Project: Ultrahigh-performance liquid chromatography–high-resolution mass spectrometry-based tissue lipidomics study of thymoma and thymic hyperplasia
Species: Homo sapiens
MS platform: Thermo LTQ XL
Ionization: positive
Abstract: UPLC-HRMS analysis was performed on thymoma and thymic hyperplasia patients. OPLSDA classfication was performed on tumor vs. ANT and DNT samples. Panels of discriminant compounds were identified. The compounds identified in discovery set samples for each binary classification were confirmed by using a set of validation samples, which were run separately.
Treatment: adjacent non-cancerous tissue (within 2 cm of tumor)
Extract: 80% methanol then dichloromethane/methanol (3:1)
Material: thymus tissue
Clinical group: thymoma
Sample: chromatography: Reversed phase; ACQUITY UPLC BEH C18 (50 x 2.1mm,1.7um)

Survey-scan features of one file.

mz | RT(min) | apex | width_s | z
408.419 | 5.15 | 3.6e3 | 8 | -
296.186 | 5.15 | 3.4e3 | 48 | -
662.500 | 5.15 | 3.4e3 | 36 | -
789.523 | 5.17 | 7.1e3 | 11 | -
283.019 | 5.17 | 6.0e3 | 21 | -
428.336 | 5.17 | 6.0e3 | 11 | -
268.076 | 5.17 | 5.7e3 | 77 | -
273.494 | 5.17 | 5.6e3 | 14 | -
488.393 | 5.17 | 5.4e3 | 47 | -
151.062 | 5.17 | 3.9e3 | 9 | -
366.373 | 5.17 | 3.8e3 | 12 | -
115.086 | 5.17 | 3.5e3 | 5 | -
172.076 | 5.17 | 3.5e3 | 17 | -
966.391 | 5.17 | 3.3e3 | 11 | -
384.390 | 5.17 | 3.1e3 | 10 | -
318.943 | 5.17 | 3.0e3 | 10 | -
936.296 | 5.17 | 2.9e3 | 6 | -
754.537 | 5.17 | 2.9e3 | 28 | -
447.382 | 5.17 | 2.9e3 | 8 | -
384.360 | 5.18 | 2.0e4 | 51 | 1
431.351 | 5.18 | 1.2e4 | 9 | 1
356.352 | 5.18 | 1.0e4 | 24 | -
385.342 | 5.18 | 6.6e3 | 16 | -
161.107 | 5.18 | 5.0e3 | 22 | -
286.927 | 5.18 | 4.9e3 | 12 | -
339.335 | 5.18 | 3.9e3 | 31 | -
384.307 | 5.18 | 3.5e3 | 19 | -
113.107 | 5.20 | 2.4e4 | 319 | -
584.560 | 5.20 | 1.2e4 | 10 | 1
429.416 | 5.20 | 1.1e4 | 19 | -
324.217 | 5.20 | 7.5e3 | 66 | -
338.325 | 5.20 | 4.0e3 | 7 | -
415.357 | 5.20 | 3.2e3 | 7 | -
429.343 | 5.20 | 2.8e3 | 11 | -
359.371 | 5.22 | 6.0e3 | 63 | -
194.060 | 5.23 | 5.0e3 | 24 | -
361.244 | 5.23 | 4.3e3 | 78 | -
482.369 | 5.23 | 3.5e3 | 9 | -
832.584 | 5.25 | 9.7e3 | 9 | -
966.410 | 5.25 | 3.7e3 | 6 | -
145.017 | 5.25 | 3.6e3 | 9 | -
738.507 | 5.25 | 3.3e3 | 11 | -
438.348 | 5.25 | 2.9e3 | 20 | -
384.317 | 5.27 | 5.3e3 | 18 | -
314.269 | 5.27 | 3.8e3 | 30 | -
201.008 | 5.27 | 3.2e3 | 31 | -
766.555 | 5.28 | 5.3e3 | 33 | 1
128.070 | 5.28 | 3.1e3 | 7 | -
876.558 | 5.32 | 1.8e4 | 9 | 1
151.097 | 5.32 | 4.2e3 | 11 | -
494.565 | 5.32 | 3.2e3 | 12 | -
198.097 | 5.34 | 7.9e3 | 5 | -
730.547 | 5.34 | 5.6e3 | 8 | -
360.362 | 5.34 | 4.0e3 | 58 | -
146.117 | 5.34 | 2.9e3 | 30 | -
689.559 | 5.35 | 3.3e4 | 11 | 1
877.576 | 5.35 | 3.4e3 | 8 | -
849.873 | 5.37 | 1.4e4 | 10 | 1
141.113 | 5.37 | 7.1e3 | 32 | -
384.328 | 5.37 | 6.8e3 | 13 | -
384.364 | 5.37 | 5.8e3 | 9 | -
294.982 | 5.37 | 5.7e3 | 37 | -
265.144 | 5.37 | 3.4e3 | 57 | -
856.811 | 5.37 | 3.1e3 | 4 | -
902.574 | 5.42 | 1.6e4 | 10 | 1
429.391 | 5.42 | 6.8e3 | 28 | -
547.490 | 5.42 | 4.8e3 | 45 | -
384.382 | 5.42 | 4.4e3 | 26 | -
115.086 | 5.42 | 3.0e3 | 17 | -
750.561 | 5.44 | 1.3e4 | 35 | -
799.871 | 5.44 | 4.4e3 | 52 | -
176.107 | 5.44 | 3.7e3 | 52 | -
270.207 | 5.45 | 4.1e3 | 35 | -
338.318 | 5.45 | 3.3e3 | 17 | -
129.102 | 5.45 | 3.1e3 | 17 | -
181.101 | 5.45 | 2.9e3 | 12 | -
110.008 | 5.45 | 2.9e3 | 18 | -
383.335 | 5.47 | 3.5e3 | 17 | -
401.410 | 5.47 | 3.4e3 | 46 | -
584.561 | 5.47 | 2.9e3 | 15 | -
546.487 | 5.49 | 1.5e4 | 40 | -
338.332 | 5.49 | 8.7e3 | 23 | -
119.089 | 5.49 | 5.0e3 | 4 | -
429.514 | 5.49 | 3.9e3 | 4 | -
429.433 | 5.49 | 3.2e3 | 18 | -
386.377 | 5.50 | 9.5e3 | 25 | -
751.564 | 5.50 | 5.8e3 | 36 | 1
724.506 | 5.50 | 5.7e3 | 7 | 1
384.370 | 5.50 | 5.6e3 | 32 | -
782.596 | 5.50 | 5.1e3 | 10 | -
696.474 | 5.50 | 5.0e3 | 7 | 1
852.557 | 5.50 | 3.8e3 | 9 | 1
764.521 | 5.52 | 2.9e4 | 7 | 1
199.969 | 5.52 | 7.5e3 | 9 | -
237.113 | 5.52 | 4.3e3 | 21 | -
832.584 | 5.54 | 2.0e4 | 11 | 1
429.392 | 5.54 | 7.9e3 | 23 | -
768.554 | 5.54 | 7.4e3 | 8 | 1
966.422 | 5.54 | 3.5e3 | 16 | -
790.538 | 5.54 | 3.1e3 | 8 | -
